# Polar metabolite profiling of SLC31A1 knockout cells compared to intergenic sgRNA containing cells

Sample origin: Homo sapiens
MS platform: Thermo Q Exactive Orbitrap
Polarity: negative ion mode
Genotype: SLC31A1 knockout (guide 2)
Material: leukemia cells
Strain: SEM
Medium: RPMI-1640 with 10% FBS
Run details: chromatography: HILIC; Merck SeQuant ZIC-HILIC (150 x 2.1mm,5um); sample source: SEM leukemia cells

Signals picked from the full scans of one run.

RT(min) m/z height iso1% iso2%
11.36 319.044 2.7e5 - -
11.36 320.031 2.2e5 - -
11.36 234.062 1.1e5 - -
11.36 163.040 9.4e4 - -
11.38 88.040 2.0e5 - -
11.38 276.929 1.8e5 - -
11.38 180.059 9.6e4 - -
11.40 394.031 1.4e5 - -
11.40 375.030 1.2e5 - -
11.40 280.978 1.1e5 - -
11.40 167.035 9.9e4 - -
11.42 179.020 8.9e5 8 11
11.42 279.015 4.2e5 14 -
11.42 385.026 2.6e5 - -
11.42 303.045 2.0e5 - -
11.42 203.020 1.7e5 - -
11.42 197.018 1.7e5 - -
11.42 483.043 1.0e5 - -
11.42 164.986 9.4e4 - -
11.42 656.890 9.4e4 - -
11.44 395.028 6.0e5 - -
11.44 405.040 2.5e5 - -
11.44 265.048 1.3e5 - -
11.44 256.046 9.2e4 - -
11.44 218.031 9.1e4 - -
11.44 294.055 9.0e4 - -
11.46 509.059 3.0e5 24 -
11.46 295.046 2.7e5 - -
11.46 158.009 2.5e5 - -
11.46 88.040 2.2e5 - -
11.46 184.986 2.2e5 - -
11.46 427.022 1.0e5 - -
11.46 317.015 1.0e5 - -
11.46 359.063 8.4e4 - -
11.48 303.084 1.4e6 13 -
11.48 285.073 6.9e5 16 -
11.48 247.046 6.6e5 - -
11.48 363.057 3.7e5 - -
11.48 197.912 3.6e5 - -
11.48 388.966 3.5e5 - -
